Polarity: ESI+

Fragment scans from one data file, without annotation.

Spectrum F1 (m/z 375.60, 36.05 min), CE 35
Ion m/z | 118.93 | 218.08 | 235.80 | 246.93 | 248.05 | 249.08 | 256.72 | 264.80 | 265.78 | 266.84 | 300.71 | 301.82 | 303.83 | 307.06 | 313.90 | 315.57 | 317.72 | 318.86 | 319.76 | 330.08 | 330.92 | 331.87 | 333.11 | 336.15 | 347.22 | 348.65 | 349.87 | 357.04 | 358.20 | 362.97 | 364.46 | 365.93 | 366.79 | 367.67 | 369.36 | 375.80
norm. int. | 307 | 247 | 176 | 199 | 999 | 352 | 122 | 245 | 97 | 121 | 164 | 165 | 116 | 179 | 116 | 169 | 126 | 212 | 131 | 106 | 464 | 639 | 198 | 129 | 110 | 170 | 245 | 432 | 401 | 107 | 148 | 411 | 180 | 115 | 151 | 354

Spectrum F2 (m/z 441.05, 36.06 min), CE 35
Ion m/z | 370.75 | 371.51 | 373.73 | 379.96 | 396.01 | 400.95 | 401.96 | 422.23 | 423.06 | 425.89 | 431.71 | 432.34
norm. int. | 27 | 30 | 34 | 284 | 44 | 36 | 264 | 31 | 82 | 196 | 999 | 310

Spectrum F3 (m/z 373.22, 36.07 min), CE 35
Ion m/z | 246.05 | 246.91 | 263.08 | 263.90 | 289.14 | 298.94 | 299.73 | 301.95 | 303.02 | 307.24 | 308.91 | 310.92 | 312.86 | 314.88 | 315.92 | 316.99 | 320.39 | 327.82 | 328.79 | 329.99 | 330.97 | 331.82 | 335.14 | 345.08 | 346.17 | 346.82 | 347.87 | 354.94 | 356.08 | 358.24 | 359.53 | 362.05 | 362.79 | 363.87 | 364.93 | 366.89
norm. int. | 546 | 151 | 298 | 129 | 117 | 186 | 159 | 151 | 313 | 217 | 173 | 179 | 251 | 149 | 190 | 157 | 129 | 211 | 999 | 331 | 230 | 213 | 186 | 241 | 195 | 335 | 137 | 990 | 250 | 119 | 173 | 198 | 304 | 318 | 245 | 156

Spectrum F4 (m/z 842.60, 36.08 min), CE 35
Ion m/z | 254.06 | 255.11 | 272.24 | 282.13 | 306.24 | 323.27 | 337.25 | 353.29 | 354.28 | 368.35 | 383.25 | 385.36 | 395.36 | 419.29 | 422.30 | 436.23 | 437.20 | 440.22 | 454.27 | 472.25 | 482.14 | 507.48 | 508.36 | 525.38 | 526.30 | 535.30 | 553.36 | 571.42 | 654.55 | 655.53 | 672.59 | 780.62 | 798.63 | 799.65 | 824.66 | 825.59
norm. int. | 43 | 113 | 145 | 48 | 27 | 29 | 38 | 72 | 29 | 63 | 30 | 63 | 27 | 30 | 60 | 460 | 33 | 39 | 176 | 142 | 74 | 49 | 52 | 34 | 26 | 345 | 303 | 150 | 48 | 29 | 53 | 87 | 702 | 29 | 999 | 249

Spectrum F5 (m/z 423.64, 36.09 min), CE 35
Ion m/z | 272.20 | 405.24 | 414.24 | 414.91
norm. int. | 21 | 34 | 999 | 90

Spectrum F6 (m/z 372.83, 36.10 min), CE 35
Ion m/z | 244.95 | 245.98 | 254.94 | 263.33 | 298.88 | 300.01 | 301.02 | 302.95 | 304.95 | 308.83 | 310.90 | 312.73 | 314.95 | 315.87 | 316.84 | 328.16 | 328.93 | 329.92 | 330.77 | 331.81 | 344.68 | 345.87 | 346.74 | 347.82 | 348.86 | 354.02 | 354.93 | 356.15 | 357.44 | 358.34 | 362.13 | 362.94 | 363.87 | 364.88 | 367.89 | 373.02
norm. int. | 165 | 339 | 156 | 262 | 223 | 131 | 254 | 161 | 172 | 134 | 222 | 223 | 167 | 123 | 323 | 322 | 705 | 166 | 150 | 136 | 291 | 207 | 337 | 145 | 190 | 483 | 999 | 226 | 139 | 258 | 135 | 510 | 367 | 151 | 122 | 428

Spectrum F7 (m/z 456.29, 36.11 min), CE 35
Ion m/z | 270.90 | 328.92 | 338.51 | 347.83 | 366.02 | 368.00 | 381.74 | 383.41 | 384.37 | 385.32 | 386.38 | 387.50 | 390.12 | 391.75 | 392.74 | 393.47 | 394.57 | 395.74 | 396.35 | 397.46 | 399.53 | 411.06 | 412.11 | 413.11 | 414.09 | 430.59 | 437.77 | 438.84 | 440.77 | 441.80 | 443.74 | 444.54 | 445.90 | 446.96 | 447.95 | 455.97
norm. int. | 176 | 209 | 101 | 115 | 171 | 115 | 110 | 182 | 160 | 221 | 113 | 126 | 137 | 261 | 105 | 131 | 300 | 117 | 177 | 196 | 255 | 209 | 559 | 279 | 119 | 146 | 516 | 603 | 365 | 151 | 405 | 175 | 278 | 999 | 160 | 383

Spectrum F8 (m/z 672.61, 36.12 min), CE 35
Ion m/z | 212.15 | 255.22 | 270.27 | 272.16 | 383.17 | 385.40 | 454.39 | 455.40 | 523.91 | 542.52 | 545.06 | 546.04 | 554.98 | 579.84 | 581.98 | 583.17 | 593.34 | 597.82 | 598.69 | 599.74 | 600.87 | 604.93 | 607.49 | 609.02 | 610.34 | 611.40 | 618.00 | 628.55 | 630.49 | 653.85 | 654.58 | 655.69 | 658.19 | 662.91 | 663.75 | 672.60
norm. int. | 48 | 231 | 61 | 82 | 30 | 43 | 40 | 36 | 29 | 31 | 44 | 55 | 31 | 28 | 32 | 60 | 55 | 75 | 26 | 67 | 41 | 51 | 62 | 77 | 78 | 109 | 28 | 999 | 124 | 67 | 454 | 128 | 27 | 122 | 109 | 55

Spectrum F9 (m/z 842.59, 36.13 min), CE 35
Ion m/z | 254.17 | 255.26 | 272.21 | 282.14 | 306.25 | 320.26 | 323.22 | 337.29 | 353.23 | 365.29 | 368.29 | 383.19 | 385.47 | 421.37 | 422.30 | 436.27 | 440.36 | 454.26 | 455.31 | 472.31 | 482.25 | 507.53 | 508.31 | 525.37 | 526.49 | 533.34 | 535.36 | 553.36 | 571.39 | 654.53 | 672.73 | 780.68 | 798.67 | 799.64 | 824.66 | 825.56
norm. int. | 56 | 100 | 144 | 40 | 34 | 32 | 31 | 42 | 60 | 30 | 50 | 34 | 59 | 27 | 60 | 382 | 36 | 190 | 28 | 120 | 82 | 41 | 44 | 34 | 28 | 30 | 313 | 296 | 149 | 49 | 59 | 76 | 702 | 28 | 999 | 217

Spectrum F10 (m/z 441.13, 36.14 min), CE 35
Ion m/z | 371.51 | 373.82 | 379.92 | 395.61 | 401.62 | 402.34 | 422.31 | 423.09 | 426.04 | 431.97
norm. int. | 28 | 27 | 219 | 25 | 164 | 67 | 21 | 48 | 112 | 999

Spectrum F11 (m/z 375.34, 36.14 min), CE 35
Ion m/z | 118.88 | 217.92 | 223.87 | 235.70 | 248.05 | 249.06 | 264.85 | 265.71 | 301.86 | 302.88 | 303.94 | 310.13 | 311.29 | 315.92 | 316.93 | 318.93 | 319.82 | 330.36 | 331.01 | 331.97 | 332.86 | 336.05 | 346.70 | 347.72 | 348.70 | 349.71 | 350.81 | 357.04 | 358.13 | 360.47 | 361.49 | 364.69 | 365.70 | 366.60 | 369.19 | 373.54
norm. int. | 338 | 306 | 110 | 308 | 999 | 230 | 218 | 90 | 162 | 143 | 131 | 168 | 110 | 206 | 151 | 266 | 157 | 284 | 628 | 499 | 149 | 130 | 195 | 132 | 258 | 167 | 122 | 819 | 208 | 172 | 83 | 142 | 322 | 259 | 145 | 84

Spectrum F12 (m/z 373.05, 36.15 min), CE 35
Ion m/z | 245.12 | 245.87 | 246.92 | 255.08 | 262.74 | 263.73 | 299.14 | 300.86 | 303.01 | 310.82 | 313.09 | 314.21 | 316.86 | 317.96 | 326.85 | 328.24 | 328.88 | 330.06 | 344.80 | 345.84 | 346.88 | 347.77 | 348.76 | 352.19 | 354.33 | 355.07 | 356.10 | 357.57 | 358.53 | 359.70 | 363.12 | 364.03 | 364.72 | 366.82 | 369.82 | 372.97
norm. int. | 326 | 476 | 135 | 131 | 140 | 131 | 226 | 219 | 202 | 180 | 158 | 135 | 352 | 191 | 186 | 278 | 999 | 475 | 298 | 161 | 285 | 219 | 136 | 150 | 506 | 730 | 186 | 200 | 258 | 218 | 837 | 693 | 460 | 137 | 189 | 728

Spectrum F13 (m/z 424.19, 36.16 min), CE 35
Ion m/z | 305.23 | 306.12 | 307.14 | 308.09 | 309.29 | 333.93 | 334.83 | 337.34 | 338.54 | 339.69 | 351.10 | 351.94 | 352.72 | 353.93 | 354.99 | 362.29 | 363.98 | 366.49 | 378.99 | 379.95 | 380.90 | 381.95 | 382.89 | 395.74 | 396.73 | 397.74 | 398.74 | 405.41 | 406.17 | 407.08 | 410.04 | 412.21 | 414.22 | 414.97 | 415.94 | 423.86
norm. int. | 35 | 39 | 55 | 37 | 40 | 65 | 86 | 41 | 58 | 51 | 49 | 38 | 53 | 41 | 37 | 38 | 92 | 47 | 90 | 92 | 87 | 47 | 31 | 50 | 33 | 34 | 33 | 47 | 178 | 43 | 46 | 42 | 999 | 766 | 63 | 116

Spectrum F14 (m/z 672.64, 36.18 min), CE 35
Ion m/z | 212.21 | 255.06 | 270.20 | 272.18 | 383.36 | 385.28 | 437.15 | 454.49 | 455.45 | 523.77 | 544.35 | 544.99 | 580.06 | 592.70 | 593.47 | 597.27 | 598.76 | 599.76 | 602.74 | 603.62 | 604.44 | 607.59 | 608.49 | 609.89 | 610.70 | 611.63 | 612.58 | 627.19 | 628.45 | 654.45 | 655.53 | 660.36 | 663.05 | 663.83 | 664.49 | 672.70
norm. int. | 54 | 246 | 36 | 113 | 46 | 29 | 27 | 36 | 43 | 36 | 25 | 29 | 32 | 59 | 73 | 31 | 40 | 28 | 60 | 36 | 23 | 27 | 53 | 25 | 81 | 44 | 24 | 32 | 999 | 367 | 192 | 72 | 100 | 41 | 31 | 33

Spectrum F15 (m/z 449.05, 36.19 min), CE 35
Ion m/z | 272.13 | 326.39 | 327.27 | 331.36 | 341.39 | 342.37 | 354.91 | 360.89 | 363.00 | 363.96 | 364.74 | 368.17 | 372.49 | 373.48 | 381.47 | 382.28 | 383.42 | 385.08 | 385.98 | 387.03 | 387.97 | 389.52 | 390.16 | 390.94 | 404.73 | 405.72 | 408.29 | 409.09 | 409.99 | 431.05 | 433.55 | 434.58 | 439.51 | 440.27 | 440.90 | 448.82
norm. int. | 140 | 113 | 54 | 49 | 267 | 93 | 69 | 57 | 48 | 117 | 144 | 154 | 61 | 49 | 230 | 73 | 160 | 85 | 53 | 56 | 97 | 546 | 330 | 113 | 162 | 93 | 54 | 150 | 53 | 157 | 605 | 599 | 999 | 454 | 268 | 89

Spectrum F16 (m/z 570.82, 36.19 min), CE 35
Ion m/z | 255.12 | 272.28 | 385.13 | 436.22 | 439.26 | 443.78 | 445.48 | 454.20 | 460.59 | 461.68 | 476.23 | 476.95 | 480.11 | 480.86 | 496.11 | 496.77 | 498.82 | 502.50 | 503.52 | 506.90 | 508.96 | 510.22 | 511.22 | 526.05 | 526.94 | 528.21 | 552.15 | 552.90 | 553.58 | 554.44 | 555.81 | 558.53 | 559.68 | 561.55 | 562.47 | 570.81
norm. int. | 238 | 80 | 99 | 82 | 85 | 91 | 114 | 378 | 70 | 88 | 73 | 172 | 88 | 164 | 83 | 311 | 77 | 96 | 81 | 98 | 84 | 165 | 125 | 142 | 88 | 89 | 235 | 315 | 437 | 175 | 93 | 146 | 137 | 999 | 198 | 87

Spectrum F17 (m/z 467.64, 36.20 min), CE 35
Ion m/z | 286.88 | 340.95 | 351.07 | 358.07 | 373.26 | 374.83 | 375.91 | 377.08 | 377.83 | 378.92 | 379.89 | 381.03 | 392.81 | 394.26 | 394.94 | 395.75 | 400.32 | 402.34 | 403.07 | 404.04 | 406.23 | 407.21 | 408.21 | 408.89 | 422.17 | 422.98 | 423.99 | 425.63 | 449.25 | 450.20 | 451.48 | 452.25 | 453.28 | 458.12 | 458.93 | 467.75
norm. int. | 39 | 57 | 42 | 45 | 51 | 155 | 43 | 74 | 182 | 109 | 54 | 57 | 68 | 71 | 60 | 69 | 999 | 202 | 73 | 66 | 43 | 57 | 39 | 269 | 223 | 151 | 100 | 59 | 164 | 108 | 52 | 40 | 105 | 265 | 142 | 44

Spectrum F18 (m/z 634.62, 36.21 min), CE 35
Ion m/z | 228.06 | 260.16 | 375.22 | 407.39 | 423.96 | 436.26 | 442.46 | 443.33 | 460.23 | 466.93 | 471.22 | 488.36 | 504.40 | 506.50 | 524.75 | 541.91 | 543.99 | 547.08 | 549.90 | 560.85 | 561.74 | 565.40 | 568.80 | 571.63 | 574.24 | 577.81 | 589.65 | 591.73 | 607.90 | 615.80 | 616.61 | 617.60 | 619.39 | 624.95 | 625.70 | 634.87
norm. int. | 151 | 103 | 917 | 361 | 140 | 88 | 112 | 144 | 381 | 155 | 111 | 204 | 80 | 158 | 90 | 81 | 209 | 90 | 85 | 79 | 126 | 125 | 75 | 78 | 138 | 75 | 100 | 110 | 84 | 319 | 999 | 228 | 76 | 273 | 100 | 82

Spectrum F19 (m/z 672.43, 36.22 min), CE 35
Ion m/z | 255.21 | 270.07 | 272.15 | 287.98 | 383.16 | 385.31 | 454.35 | 472.38 | 494.77 | 523.81 | 544.54 | 581.82 | 583.68 | 589.84 | 593.12 | 597.65 | 598.59 | 599.86 | 601.19 | 602.94 | 604.70 | 605.36 | 606.96 | 608.17 | 610.30 | 611.24 | 612.69 | 628.50 | 629.35 | 630.63 | 653.31 | 654.54 | 655.47 | 656.26 | 659.99 | 662.81
norm. int. | 346 | 42 | 97 | 46 | 76 | 87 | 52 | 63 | 43 | 39 | 49 | 51 | 50 | 70 | 51 | 48 | 93 | 68 | 99 | 59 | 68 | 52 | 44 | 61 | 65 | 48 | 79 | 999 | 41 | 77 | 71 | 466 | 211 | 64 | 102 | 224

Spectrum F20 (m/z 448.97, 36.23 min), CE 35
Ion m/z | 272.09 | 324.46 | 325.43 | 326.38 | 332.22 | 339.94 | 341.12 | 341.90 | 354.78 | 362.68 | 363.53 | 367.82 | 372.84 | 375.65 | 376.98 | 380.57 | 381.43 | 383.26 | 384.03 | 385.14 | 387.29 | 389.44 | 390.48 | 391.51 | 403.72 | 404.34 | 404.96 | 408.18 | 409.03 | 430.38 | 431.12 | 433.22 | 433.94 | 439.47 | 440.55 | 448.66
norm. int. | 92 | 40 | 39 | 127 | 46 | 43 | 261 | 89 | 59 | 42 | 141 | 136 | 36 | 36 | 37 | 141 | 182 | 186 | 57 | 96 | 158 | 749 | 119 | 45 | 61 | 43 | 150 | 113 | 115 | 59 | 67 | 467 | 320 | 999 | 321 | 36

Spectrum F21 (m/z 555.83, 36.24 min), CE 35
Ion m/z | 204.20 | 317.15 | 344.28 | 345.12 | 409.95 | 414.81 | 428.18 | 439.36 | 440.86 | 445.26 | 446.42 | 464.81 | 465.95 | 481.07 | 482.07 | 483.09 | 484.06 | 486.89 | 491.07 | 492.02 | 496.01 | 498.41 | 499.82 | 511.06 | 511.84 | 536.36 | 537.72 | 538.46 | 539.73 | 540.59 | 541.53 | 542.31 | 543.66 | 546.62 | 547.43 | 555.84
norm. int. | 438 | 658 | 147 | 126 | 102 | 110 | 145 | 110 | 579 | 597 | 100 | 142 | 173 | 129 | 170 | 134 | 131 | 129 | 198 | 105 | 125 | 133 | 140 | 134 | 162 | 168 | 976 | 732 | 168 | 155 | 136 | 150 | 228 | 999 | 736 | 122

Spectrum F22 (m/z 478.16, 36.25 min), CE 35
Ion m/z | 288.24 | 362.65 | 369.89 | 387.96 | 390.05 | 390.95 | 405.12 | 406.12 | 407.61 | 410.60 | 411.50 | 414.05 | 415.36 | 416.75 | 417.92 | 418.94 | 419.98 | 423.05 | 433.34 | 433.99 | 434.91 | 435.84 | 436.98 | 449.86 | 450.89 | 452.87 | 459.52 | 460.26 | 461.09 | 462.99 | 466.72 | 467.77 | 468.98 | 469.71 | 470.56 | 477.89
norm. int. | 183 | 153 | 150 | 133 | 132 | 139 | 224 | 210 | 143 | 363 | 336 | 178 | 168 | 148 | 235 | 204 | 219 | 158 | 195 | 319 | 227 | 137 | 169 | 135 | 133 | 129 | 423 | 418 | 189 | 602 | 193 | 175 | 999 | 214 | 176 | 350

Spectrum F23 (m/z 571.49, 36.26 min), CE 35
Ion m/z | 196.14 | 212.18 | 255.30 | 272.22 | 284.21 | 314.23 | 368.32 | 385.39 | 403.39 | 421.94 | 443.77 | 446.01 | 454.85 | 461.78 | 477.33 | 480.74 | 481.93 | 496.83 | 497.92 | 498.83 | 499.97 | 502.84 | 506.72 | 507.55 | 508.56 | 511.23 | 513.09 | 527.07 | 552.95 | 553.66 | 554.75 | 556.53 | 559.30 | 560.16 | 561.81 | 562.53
norm. int. | 109 | 81 | 305 | 174 | 303 | 803 | 70 | 75 | 83 | 71 | 72 | 75 | 310 | 68 | 250 | 183 | 104 | 342 | 91 | 71 | 112 | 187 | 87 | 112 | 74 | 104 | 85 | 173 | 272 | 999 | 154 | 79 | 136 | 115 | 373 | 594

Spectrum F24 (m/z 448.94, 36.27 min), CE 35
Ion m/z | 272.06 | 304.12 | 325.35 | 326.18 | 331.17 | 332.49 | 341.27 | 354.70 | 361.24 | 362.25 | 363.16 | 368.03 | 368.97 | 372.13 | 375.28 | 378.51 | 381.04 | 381.95 | 383.34 | 384.46 | 387.55 | 388.48 | 389.49 | 390.39 | 391.46 | 403.88 | 404.70 | 405.87 | 408.06 | 409.02 | 430.14 | 430.96 | 433.51 | 439.49 | 440.41 | 448.95
norm. int. | 96 | 32 | 52 | 112 | 50 | 45 | 257 | 47 | 33 | 35 | 132 | 126 | 27 | 29 | 38 | 55 | 231 | 95 | 147 | 34 | 109 | 32 | 717 | 146 | 29 | 66 | 131 | 35 | 77 | 114 | 47 | 102 | 612 | 999 | 183 | 39

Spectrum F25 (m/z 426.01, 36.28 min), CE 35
Ion m/z | 214.03 | 292.03 | 306.99 | 308.08 | 316.61 | 335.98 | 337.04 | 352.11 | 354.00 | 355.10 | 361.13 | 361.99 | 363.64 | 364.94 | 365.90 | 367.90 | 381.04 | 381.90 | 382.89 | 383.90 | 384.84 | 397.57 | 399.03 | 399.81 | 405.87 | 407.10 | 408.10 | 409.13 | 410.51 | 411.31 | 414.42 | 415.51 | 416.66 | 417.38 | 419.36 | 425.80
norm. int. | 164 | 165 | 160 | 224 | 170 | 215 | 198 | 362 | 195 | 166 | 189 | 192 | 237 | 267 | 372 | 178 | 427 | 664 | 224 | 162 | 288 | 317 | 260 | 296 | 178 | 462 | 999 | 201 | 347 | 446 | 219 | 294 | 920 | 314 | 247 | 514

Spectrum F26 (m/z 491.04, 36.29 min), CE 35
Ion m/z | 340.64 | 348.95 | 349.92 | 354.65 | 355.28 | 356.92 | 362.29 | 363.96 | 377.28 | 399.79 | 401.21 | 407.31 | 416.55 | 417.43 | 418.89 | 422.99 | 425.43 | 427.03 | 428.07 | 428.92 | 430.35 | 431.67 | 432.91 | 434.00 | 446.25 | 447.09 | 448.48 | 449.45 | 472.87 | 474.32 | 475.45 | 478.93 | 480.96 | 481.96 | 482.77 | 490.91
norm. int. | 122 | 179 | 225 | 203 | 208 | 370 | 114 | 202 | 126 | 114 | 239 | 550 | 270 | 243 | 187 | 150 | 160 | 505 | 187 | 209 | 226 | 159 | 370 | 214 | 164 | 351 | 552 | 386 | 999 | 245 | 339 | 222 | 173 | 744 | 176 | 171

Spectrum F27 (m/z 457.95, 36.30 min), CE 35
Ion m/z | 288.11 | 290.86 | 325.03 | 329.22 | 330.35 | 338.98 | 365.20 | 366.91 | 369.51 | 383.02 | 383.84 | 385.07 | 385.84 | 390.13 | 391.07 | 393.33 | 397.14 | 397.97 | 399.00 | 400.11 | 400.99 | 402.17 | 413.16 | 414.02 | 415.16 | 416.37 | 431.74 | 438.00 | 439.28 | 440.27 | 442.63 | 445.94 | 448.48 | 449.42 | 451.63 | 457.83
norm. int. | 190 | 94 | 96 | 385 | 96 | 99 | 204 | 99 | 84 | 164 | 145 | 103 | 133 | 101 | 152 | 134 | 171 | 88 | 232 | 206 | 130 | 114 | 168 | 448 | 201 | 130 | 177 | 193 | 380 | 398 | 272 | 270 | 999 | 456 | 124 | 546

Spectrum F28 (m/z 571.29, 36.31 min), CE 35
Ion m/z | 196.01 | 212.09 | 254.95 | 272.20 | 284.21 | 314.10 | 317.37 | 368.30 | 385.40 | 439.28 | 443.88 | 454.41 | 455.14 | 477.12 | 480.82 | 496.79 | 497.98 | 498.87 | 500.00 | 502.84 | 503.93 | 506.77 | 509.53 | 510.84 | 513.07 | 527.16 | 528.11 | 529.00 | 552.84 | 553.52 | 554.40 | 556.39 | 557.47 | 558.90 | 561.76 | 562.55
norm. int. | 151 | 113 | 524 | 183 | 342 | 999 | 92 | 136 | 90 | 96 | 205 | 214 | 239 | 428 | 454 | 478 | 107 | 126 | 95 | 159 | 95 | 106 | 93 | 163 | 129 | 97 | 111 | 98 | 482 | 948 | 356 | 102 | 91 | 214 | 743 | 434

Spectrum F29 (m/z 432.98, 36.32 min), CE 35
Ion m/z | 175.11 | 229.12 | 262.03 | 314.98 | 316.98 | 348.02 | 351.10 | 360.79 | 362.03 | 362.94 | 366.35 | 368.82 | 373.28 | 375.29 | 376.85 | 377.79 | 379.15 | 388.15 | 389.04 | 389.89 | 390.82 | 391.94 | 393.16 | 393.89 | 405.02 | 406.22 | 406.91 | 414.20 | 415.23 | 417.18 | 417.81 | 422.26 | 423.84 | 424.83 | 426.93 | 432.77
norm. int. | 169 | 86 | 69 | 67 | 84 | 84 | 58 | 69 | 107 | 70 | 101 | 59 | 65 | 72 | 128 | 69 | 70 | 110 | 277 | 97 | 89 | 69 | 155 | 130 | 161 | 112 | 200 | 139 | 368 | 125 | 228 | 85 | 999 | 90 | 72 | 136

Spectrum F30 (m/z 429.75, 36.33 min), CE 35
Ion m/z | 184.98 | 272.33 | 286.12 | 288.18 | 289.32 | 341.03 | 358.70 | 367.11 | 385.21 | 386.18 | 412.19 | 420.05 | 420.97
norm. int. | 39 | 25 | 26 | 261 | 50 | 48 | 65 | 30 | 67 | 24 | 73 | 999 | 142
